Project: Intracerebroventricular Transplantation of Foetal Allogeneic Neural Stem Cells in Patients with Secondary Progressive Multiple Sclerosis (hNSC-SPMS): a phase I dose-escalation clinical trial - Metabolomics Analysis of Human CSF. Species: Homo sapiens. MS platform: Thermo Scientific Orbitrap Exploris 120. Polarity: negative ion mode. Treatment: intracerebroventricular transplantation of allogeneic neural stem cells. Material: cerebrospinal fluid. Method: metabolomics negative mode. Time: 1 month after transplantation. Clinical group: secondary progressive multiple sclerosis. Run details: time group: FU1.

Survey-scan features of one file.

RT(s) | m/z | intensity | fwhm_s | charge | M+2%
179 | 92.928 | 1.1e5 | 6 | - | -
179 | 387.097 | 1.0e5 | 5 | - | -
179 | 167.020 | 9.9e4 | 2 | - | -
179 | 431.069 | 9.5e4 | 2 | - | -
179 | 772.185 | 8.4e4 | 2 | - | -
179 | 366.222 | 7.4e4 | 2 | - | -
179 | 127.897 | 7.4e4 | 5 | - | -
179 | 597.528 | 7.3e4 | 4 | - | -
179 | 424.074 | 6.6e4 | 4 | - | -
180 | 209.013 | 1.8e5 | 2 | - | -
180 | 869.165 | 1.2e5 | 3 | 1 | 72
180 | 201.957 | 9.9e4 | 4 | - | -
180 | 267.233 | 4.0e5 | 3 | 1 | -
180 | 377.290 | 1.2e5 | 6 | - | -
180 | 773.204 | 9.4e4 | 3 | 1 | -
180 | 809.163 | 7.4e4 | 2 | 1 | 63
180 | 537.383 | 6.2e4 | 2 | - | -
181 | 749.166 | 6.0e5 | 4 | - | -
181 | 801.108 | 3.9e5 | 4 | 1 | -
181 | 416.310 | 3.2e5 | 3 | 1 | -
181 | 728.176 | 1.1e5 | 3 | - | -
181 | 133.992 | 9.4e4 | 6 | - | -
181 | 142.020 | 7.4e4 | 6 | - | -
181 | 173.046 | 6.9e4 | 2 | - | -
181 | 248.582 | 1.0e5 | 1 | - | -
181 | 160.937 | 9.5e4 | 2 | - | -
181 | 751.165 | 9.1e4 | 3 | - | -
181 | 143.991 | 8.4e4 | 4 | - | -
181 | 631.078 | 7.9e4 | 1 | - | -
181 | 403.306 | 5.7e5 | 1 | 1 | -
181 | 149.010 | 4.4e5 | 2 | - | -
181 | 859.091 | 4.4e5 | 1 | 1 | -
181 | 857.093 | 4.3e5 | 2 | - | -
181 | 379.262 | 2.2e5 | 1 | 1 | 43
181 | 341.174 | 1.6e5 | 3 | - | -
181 | 255.088 | 8.3e4 | 5 | - | -
181 | 266.151 | 7.5e4 | 5 | - | -
182 | 645.130 | 9.7e4 | 7 | - | -
182 | 862.090 | 7.0e4 | 1 | - | -
182 | 599.060 | 2.7e5 | 2 | - | -
182 | 701.164 | 2.1e5 | 2 | - | -
182 | 605.084 | 1.4e5 | 2 | - | -
182 | 657.138 | 1.3e6 | 2 | 1 | 31
182 | 509.064 | 7.3e5 | 2 | - | -
182 | 567.088 | 3.9e5 | 2 | 1 | 29
182 | 725.126 | 2.0e5 | 2 | 1 | -
182 | 437.025 | 1.7e5 | 2 | - | -
182 | 599.116 | 1.2e5 | 1 | - | -
183 | 727.074 | 2.6e5 | 2 | 1 | -
183 | 732.135 | 1.3e5 | 2 | - | -
183 | 539.093 | 3.8e5 | 2 | 1 | -
183 | 304.964 | 3.7e5 | 2 | - | -
183 | 453.037 | 2.0e5 | 2 | - | -
183 | 511.062 | 1.4e5 | 3 | - | -
183 | 700.146 | 9.6e4 | 2 | - | -
183 | 702.165 | 7.7e4 | 2 | - | -
183 | 724.108 | 8.7e5 | 3 | - | -
183 | 603.086 | 4.2e5 | 2 | 1 | -
183 | 510.065 | 2.2e5 | 2 | - | -
183 | 93.021 | 1.5e5 | 2 | - | -
183 | 746.118 | 1.5e5 | 2 | - | -
183 | 884.112 | 1.3e5 | 4 | - | -
183 | 579.042 | 1.3e5 | 3 | - | -
183 | 805.067 | 1.2e5 | 2 | - | -
183 | 600.061 | 1.2e5 | 2 | - | -
183 | 601.077 | 1.1e5 | 3 | - | -
183 | 298.156 | 1.0e5 | 5 | - | -
183 | 171.139 | 6.7e4 | 12 | - | -
183 | 113.989 | 6.6e4 | 7 | - | -
184 | 784.111 | 7.6e5 | 2 | 1 | 10
184 | 821.117 | 5.8e5 | 2 | 1 | 51
184 | 858.094 | 2.7e5 | 4 | - | -
184 | 805.105 | 2.6e5 | 1 | - | -
184 | 655.068 | 2.0e5 | 3 | - | -
184 | 728.103 | 1.8e5 | 1 | - | -
184 | 689.112 | 1.4e5 | 2 | - | -
184 | 340.203 | 1.2e5 | 5 | - | -
184 | 885.112 | 1.2e5 | 3 | 1 | -
184 | 118.918 | 1.1e5 | 4 | - | -
184 | 241.217 | 1.0e5 | 5 | - | -
184 | 788.144 | 8.5e4 | 2 | - | -
184 | 157.087 | 6.7e4 | 4 | - | -
184 | 248.080 | 3.6e5 | 12 | - | -
184 | 180.034 | 1.6e5 | 12 | - | -
184 | 663.123 | 1.5e5 | 2 | - | -
184 | 893.101 | 1.4e5 | 2 | - | -
184 | 881.083 | 2.4e5 | 2 | 1 | 47
184 | 917.060 | 1.8e5 | 1 | 1 | 77
184 | 535.153 | 1.7e5 | 2 | - | -
184 | 775.166 | 1.3e5 | 2 | - | -
184 | 786.145 | 9.0e4 | 3 | - | -
184 | 811.142 | 1.3e6 | 2 | 1 | 100
184 | 806.135 | 1.1e6 | 2 | 1 | 49
184 | 91.022 | 6.9e5 | 8 | - | -
184 | 795.147 | 6.1e5 | 2 | 1 | 67
184 | 376.297 | 5.4e5 | 12 | - | -
184 | 707.076 | 4.0e5 | 2 | 1 | 78
184 | 675.096 | 3.4e5 | 3 | - | -
184 | 579.070 | 3.3e5 | 2 | 1 | 33
184 | 838.161 | 3.2e5 | 2 | 1 | 56
184 | 808.158 | 2.1e5 | 3 | - | -
184 | 734.096 | 1.2e5 | 2 | - | -
184 | 653.088 | 1.1e5 | 3 | - | -
184 | 713.111 | 9.6e4 | 1 | - | -
184 | 135.042 | 9.1e4 | 5 | - | -
184 | 509.119 | 8.4e4 | 6 | - | -
184 | 526.109 | 8.1e4 | 8 | - | -
184 | 807.066 | 7.0e4 | 2 | - | -
184 | 375.025 | 6.4e4 | 4 | - | -
185 | 669.121 | 1.2e6 | 2 | 1 | -
185 | 725.105 | 1.2e6 | 3 | 1 | 23
185 | 750.127 | 3.6e5 | 3 | 1 | 59
185 | 759.171 | 1.4e5 | 3 | - | -
185 | 822.167 | 1.3e5 | 2 | 1 | 51
185 | 869.165 | 1.1e5 | 5 | - | -
185 | 870.166 | 1.0e5 | 2 | - | -
185 | 841.159 | 1.0e5 | 2 | - | -
185 | 761.169 | 8.8e4 | 2 | - | -
185 | 894.101 | 8.2e4 | 2 | - | -
185 | 389.077 | 8.1e4 | 5 | - | -
185 | 955.122 | 7.1e4 | 2 | - | -
185 | 465.144 | 6.6e4 | 1 | - | -
185 | 167.038 | 3.0e5 | 8 | - | -
185 | 431.033 | 1.7e5 | 4 | 1 | -
185 | 672.119 | 1.3e5 | 1 | - | -
185 | 760.171 | 1.1e5 | 2 | - | -
185 | 377.290 | 9.1e4 | 6 | - | -
185 | 133.992 | 8.0e4 | 3 | - | -
185 | 703.118 | 7.2e4 | 2 | - | -
185 | 116.972 | 1.7e5 | 6 | - | -
186 | 535.413 | 9.4e4 | 4 | - | -
186 | 316.075 | 7.0e4 | 6 | - | -
186 | 445.139 | 4.2e5 | 3 | 1 | 23
186 | 523.062 | 1.9e5 | 2 | 1 | -
186 | 237.099 | 6.9e4 | 9 | - | -
186 | 163.040 | 6.3e4 | 3 | - | -
186 | 520.394 | 8.8e4 | 5 | - | -
186 | 524.135 | 7.7e4 | 6 | - | -
186 | 867.187 | 6.8e4 | 9 | - | -
186 | 221.121 | 6.2e5 | 12 | - | -
186 | 745.118 | 1.2e5 | 2 | - | -
186 | 611.384 | 1.1e5 | 4 | - | -
186 | 781.094 | 1.0e5 | 2 | - | -
186 | 315.082 | 9.8e4 | 4 | - | -
186 | 806.106 | 9.5e4 | 2 | - | -
186 | 782.094 | 9.0e4 | 1 | - | -
186 | 783.092 | 8.2e4 | 1 | - | -
186 | 357.014 | 7.8e4 | 5 | - | -
187 | 857.093 | 1.3e6 | 2 | 1 | 89
187 | 366.269 | 7.3e5 | 10 | - | -
187 | 821.117 | 7.3e5 | 2 | 1 | 55
187 | 365.218 | 6.5e5 | 5 | 1 | -
187 | 884.112 | 2.6e5 | 2 | 1 | 56
187 | 593.373 | 2.1e5 | 5 | - | -
187 | 242.176 | 2.0e5 | 2 | - | -
187 | 157.123 | 1.3e5 | 2 | - | -
187 | 201.957 | 1.1e5 | 7 | - | -
187 | 746.118 | 1.0e5 | 3 | 1 | 57
187 | 939.052 | 8.3e4 | 1 | 1 | 89
187 | 611.329 | 6.6e4 | 2 | - | -
187 | 224.028 | 9.3e5 | 4 | 1 | -
187 | 225.025 | 5.3e5 | 5 | - | -
187 | 385.118 | 5.2e5 | 2 | 1 | 17
187 | 305.197 | 5.0e5 | 11 | 1 | 11
187 | 371.066 | 4.1e5 | 2 | 1 | 14
187 | 536.381 | 2.0e5 | 11 | - | -
187 | 241.039 | 1.8e5 | 2 | - | -
187 | 505.052 | 1.4e5 | 5 | 1 | -
187 | 253.217 | 1.3e5 | 5 | - | -
187 | 421.095 | 9.2e4 | 1 | - | -
187 | 349.055 | 8.4e4 | 5 | - | -
187 | 371.138 | 6.8e4 | 7 | - | -
187 | 194.906 | 6.6e4 | 10 | - | -
187 | 377.299 | 6.3e4 | 3 | - | -
187 | 445.085 | 1.1e6 | 2 | 1 | 17
187 | 375.042 | 3.1e5 | 2 | - | -
187 | 505.106 | 1.1e5 | 2 | - | -
187 | 301.023 | 1.0e5 | 2 | - | -
187 | 463.096 | 9.1e4 | 2 | - | -
187 | 481.062 | 8.9e4 | 1 | - | -
187 | 534.354 | 7.5e4 | 5 | - | -
187 | 329.288 | 7.1e4 | 4 | - | -
187 | 172.958 | 6.9e4 | 4 | - | -
187 | 702.597 | 6.4e4 | 4 | - | -
188 | 299.026 | 7.7e5 | 2 | - | -
188 | 374.044 | 3.9e5 | 2 | - | -
188 | 491.359 | 3.3e5 | 2 | 1 | -
188 | 521.101 | 2.6e5 | 1 | - | -
188 | 519.391 | 2.4e5 | 12 | - | -
188 | 467.315 | 1.8e5 | 2 | 1 | 38
188 | 94.981 | 1.5e5 | 10 | - | -
188 | 300.026 | 1.3e5 | 2 | - | -
188 | 441.263 | 1.2e5 | 7 | - | -
188 | 149.061 | 8.5e4 | 5 | - | -
188 | 614.125 | 6.8e5 | 2 | 1 | 22
188 | 551.130 | 5.8e5 | 2 | 1 | 26
188 | 368.266 | 3.3e5 | 10 | - | -
188 | 389.040 | 2.5e5 | 2 | - | -
188 | 519.104 | 1.7e5 | 2 | 1 | -
188 | 873.143 | 1.2e5 | 2 | 1 | -
188 | 871.144 | 1.1e5 | 2 | 1 | -
188 | 599.526 | 1.1e5 | 1 | - | -
188 | 421.148 | 9.0e4 | 9 | - | -
188 | 801.067 | 8.8e4 | 2 | - | -
188 | 767.043 | 8.3e4 | 1 | - | -
188 | 799.070 | 7.5e4 | 2 | 1 | -
188 | 167.837 | 1.6e5 | 11 | - | -
188 | 100.934 | 9.1e4 | 12 | - | -
188 | 130.957 | 9.1e4 | 9 | - | -
188 | 158.871 | 7.4e4 | 10 | - | -
188 | 266.151 | 7.3e4 | 13 | - | -
189 | 595.102 | 7.5e5 | 2 | 1 | 37
189 | 631.078 | 7.4e5 | 2 | 1 | 61
189 | 275.054 | 6.0e5 | 9 | 1 | 42
189 | 126.905 | 5.7e5 | 15 | - | -
189 | 161.914 | 2.1e5 | 10 | - | -
189 | 658.097 | 1.9e5 | 2 | 1 | -
189 | 169.834 | 1.6e5 | 7 | - | -
189 | 561.438 | 1.5e5 | 2 | 1 | -
189 | 717.356 | 1.2e5 | 2 | 1 | -
189 | 663.506 | 7.7e4 | 2 | - | -
189 | 723.126 | 7.0e4 | 3 | - | -
189 | 215.033 | 6.5e4 | 7 | - | -
189 | 128.035 | 6.4e4 | 9 | - | -
189 | 511.473 | 7.7e5 | 1 | 1 | -
189 | 729.625 | 6.4e5 | 2 | 1 | 12
189 | 337.236 | 6.3e5 | 2 | 1 | -
189 | 533.455 | 4.9e5 | 2 | 1 | -
189 | 495.318 | 3.4e5 | 2 | 1 | -
189 | 313.192 | 2.5e5 | 2 | - | -
189 | 301.239 | 1.9e5 | 1 | - | -
189 | 160.937 | 1.2e5 | 12 | - | -
189 | 721.128 | 1.1e5 | 3 | - | -
189 | 291.210 | 1.1e5 | 2 | - | -
189 | 613.560 | 9.4e4 | 4 | - | -
189 | 807.603 | 7.7e4 | 2 | 1 | -
189 | 789.592 | 7.2e4 | 1 | 1 | -
189 | 340.210 | 6.6e4 | 2 | - | -
189 | 537.383 | 6.3e4 | 4 | - | -
189 | 417.341 | 5.8e5 | 9 | 1 | -
189 | 78.919 | 4.9e5 | 4 | - | -
189 | 323.220 | 1.5e5 | 2 | - | -
189 | 179.035 | 9.2e4 | 2 | - | -
189 | 171.832 | 6.6e4 | 2 | - | -
189 | 927.340 | 2.8e5 | 1 | 1 | 50
189 | 791.375 | 1.7e5 | 2 | 1 | 32
189 | 395.151 | 1.2e5 | 2 | - | -
189 | 163.040 | 9.1e4 | 9 | - | -
189 | 917.061 | 8.7e4 | 2 | - | -
189 | 315.189 | 8.2e4 | 2 | - | -
189 | 881.083 | 8.0e4 | 4 | 1 | 48
190 | 734.096 | 1.1e6 | 2 | 1 | 50
190 | 789.035 | 6.4e5 | 2 | 1 | 47
190 | 717.105 | 3.0e5 | 1 | 1 | 43
190 | 311.296 | 2.2e5 | 3 | 1 | -
190 | 576.106 | 1.0e5 | 5 | - | -
190 | 221.067 | 6.9e4 | 5 | - | -
190 | 731.121 | 8.8e5 | 2 | 1 | 48
190 | 201.906 | 1.0e5 | 6 | - | -
190 | 155.002 | 6.0e5 | 11 | - | -
190 | 157.123 | 1.4e5 | 4 | - | -
191 | 242.176 | 2.6e5 | 2 | - | -
191 | 393.296 | 9.8e4 | 10 | - | -
191 | 954.123 | 8.3e4 | 9 | 1 | 45
191 | 222.125 | 7.7e4 | 12 | - | -
191 | 517.152 | 6.8e4 | 3 | - | -
191 | 78.919 | 4.7e5 | 5 | - | -
191 | 581.140 | 2.7e5 | 5 | 1 | -
191 | 956.151 | 1.8e5 | 2 | 1 | -
191 | 93.021 | 1.3e5 | 10 | - | -
191 | 66.010 | 9.8e4 | 16 | - | -
191 | 342.177 | 6.9e4 | 9 | - | -
191 | 306.201 | 6.5e4 | 5 | - | -
191 | 143.991 | 6.5e4 | 6 | - | -
191 | 959.151 | 6.4e4 | 2 | - | -
191 | 595.156 | 1.1e6 | 3 | 1 | 27
191 | 87.009 | 1.6e5 | 18 | - | -
191 | 83.025 | 7.2e4 | 3 | - | -
191 | 153.869 | 6.8e4 | 10 | - | -
191 | 445.085 | 9.4e5 | 4 | 1 | 20
191 | 893.156 | 7.1e5 | 3 | 1 | 66
191 | 598.131 | 3.4e5 | 4 | 1 | 33
191 | 804.160 | 7.5e4 | 4 | - | -
191 | 935.128 | 7.1e4 | 2 | - | -
192 | 929.133 | 6.7e5 | 3 | 1 | 91
192 | 958.151 | 1.4e5 | 3 | - | -
192 | 351.203 | 9.6e4 | 8 | - | -
192 | 474.388 | 7.8e4 | 5 | - | -
192 | 341.174 | 4.6e5 | 10 | - | -
192 | 745.118 | 3.6e5 | 2 | 1 | 47
192 | 595.102 | 3.1e5 | 2 | - | -
192 | 781.095 | 2.5e5 | 2 | 1 | 88
192 | 363.252 | 1.3e5 | 2 | - | -
192 | 658.097 | 1.1e5 | 3 | 1 | -
192 | 808.114 | 8.7e4 | 3 | - | -
192 | 535.402 | 8.7e4 | 4 | - | -
192 | 817.158 | 6.4e4 | 5 | - | -
192 | 611.544 | 3.9e5 | 2 | 1 | -
192 | 377.237 | 1.7e5 | 2 | - | -
192 | 337.311 | 1.7e5 | 3 | - | -
192 | 655.069 | 1.7e5 | 2 | 1 | 36
192 | 485.271 | 8.9e4 | 10 | - | -
192 | 241.039 | 8.7e4 | 2 | - | -
192 | 809.114 | 8.0e4 | 1 | - | -
192 | 755.640 | 7.1e4 | 2 | - | -
192 | 140.986 | 6.9e4 | 4 | - | -
192 | 343.171 | 1.9e5 | 9 | - | -
192 | 425.185 | 1.1e5 | 7 | - | -
193 | 631.078 | 7.7e5 | 2 | 1 | 67
193 | 373.045 | 6.9e5 | 4 | - | -
193 | 216.854 | 6.0e5 | 26 | - | -
193 | 374.044 | 1.9e5 | 4 | - | -
193 | 375.042 | 1.6e5 | 3 | - | -
193 | 871.144 | 9.9e4 | 4 | 1 | 83
193 | 581.050 | 8.8e4 | 4 | 1 | -
193 | 301.023 | 6.3e4 | 2 | - | -
193 | 65.015 | 8.7e5 | 1 | - | -
193 | 126.905 | 6.1e5 | 7 | - | -
193 | 655.123 | 4.3e5 | 1 | 1 | 33
193 | 372.294 | 1.0e5 | 5 | - | -
193 | 516.391 | 8.0e4 | 4 | - | -
193 | 641.107 | 8.0e4 | 2 | - | -
193 | 857.093 | 3.3e5 | 2 | 1 | 103
193 | 118.970 | 9.0e4 | 5 | - | -
193 | 824.115 | 7.9e4 | 2 | - | -
193 | 121.030 | 7.1e4 | 5 | - | -
193 | 884.112 | 6.5e4 | 1 | - | -
194 | 844.607 | 1.8e5 | 6 | - | -
194 | 685.115 | 2.9e5 | 2 | 1 | -
194 | 533.352 | 2.4e5 | 5 | - | -
194 | 669.298 | 1.1e5 | 11 | - | -
194 | 590.338 | 6.9e4 | 12 | - | -
194 | 136.892 | 7.9e5 | 16 | - | -
194 | 511.359 | 6.3e5 | 12 | 1 | -
194 | 653.459 | 1.5e5 | 3 | 1 | -
194 | 132.900 | 1.3e5 | 4 | - | -
194 | 160.038 | 1.0e5 | 15 | - | -
194 | 224.804 | 6.2e4 | 11 | - | -
194 | 641.573 | 8.7e4 | 2 | - | -
195 | 613.541 | 3.8e5 | 2 | 1 | -
195 | 639.557 | 2.3e5 | 2 | 1 | -
195 | 172.958 | 1.1e5 | 4 | - | -
195 | 137.892 | 1.0e5 | 4 | - | -
195 | 571.326 | 8.6e4 | 2 | - | -
195 | 534.354 | 7.9e4 | 6 | - | -
195 | 535.098 | 7.8e4 | 2 | - | -
195 | 732.135 | 7.5e4 | 1 | - | -
195 | 142.020 | 6.3e4 | 7 | - | -
195 | 729.069 | 9.7e5 | 2 | 1 | -
195 | 587.339 | 5.0e5 | 2 | 1 | 47
195 | 657.138 | 3.9e5 | 3 | 1 | 37
195 | 677.550 | 3.3e5 | 2 | 1 | 47
195 | 304.964 | 1.5e5 | 1 | - | -
195 | 725.125 | 1.5e5 | 2 | - | -
195 | 599.060 | 1.0e5 | 2 | - | -
195 | 248.582 | 9.7e4 | 9 | - | -
195 | 284.268 | 8.4e4 | 14 | - | -
195 | 597.081 | 8.0e4 | 2 | - | -
195 | 902.522 | 7.8e4 | 8 | - | -
195 | 127.897 | 7.7e4 | 6 | - | -
195 | 731.067 | 1.2e6 | 2 | 1 | 25
195 | 377.004 | 6.8e5 | 2 | 1 | 17
195 | 400.307 | 6.7e5 | 2 | 1 | -
195 | 509.064 | 3.6e5 | 2 | 1 | -
195 | 731.121 | 2.6e5 | 1 | 1 | 37
195 | 567.088 | 2.6e5 | 2 | - | -
195 | 539.094 | 1.6e5 | 2 | - | -
195 | 746.138 | 1.1e5 | 1 | - | -
195 | 820.563 | 9.9e4 | 5 | 1 | -
195 | 603.086 | 8.9e4 | 2 | - | -
195 | 147.019 | 7.8e4 | 4 | - | -
195 | 789.036 | 5.5e5 | 2 | 1 | 42
195 | 669.120 | 4.2e5 | 2 | 1 | -
195 | 99.926 | 2.4e5 | 31 | - | -
195 | 717.105 | 2.4e5 | 2 | 1 | -
195 | 429.213 | 1.7e5 | 2 | - | -
195 | 569.329 | 1.3e5 | 3 | - | -
195 | 540.094 | 1.0e5 | 2 | - | -
195 | 614.358 | 8.2e4 | 5 | - | -
195 | 701.164 | 7.4e4 | 1 | - | -
196 | 256.846 | 1.4e5 | 3 | - | -
196 | 705.097 | 8.0e4 | 2 | - | -
196 | 241.072 | 8.1e4 | 2 | - | -
196 | 391.315 | 2.2e5 | 2 | - | -
196 | 745.191 | 9.5e4 | 2 | - | -
197 | 884.112 | 1.3e5 | 1 | - | -
197 | 214.859 | 9.3e4 | 13 | - | -
197 | 797.166 | 7.9e4 | 2 | - | -
197 | 857.093 | 7.1e5 | 1 | 1 | 90
197 | 821.116 | 2.1e5 | 2 | 1 | 61
197 | 751.164 | 1.6e5 | 5 | - | -
197 | 176.884 | 6.5e4 | 2 | - | -
197 | 92.021 | 3.1e5 | 1 | - | -
197 | 158.912 | 1.1e5 | 1 | - | -
198 | 160.911 | 8.3e4 | 11 | - | -
198 | 801.108 | 3.9e5 | 4 | - | -
198 | 136.863 | 3.5e5 | 15 | - | -
198 | 92.025 | 3.4e5 | 1 | - | -
198 | 654.144 | 9.5e5 | 4 | 1 | -
198 | 725.141 | 7.4e5 | 4 | 1 | -
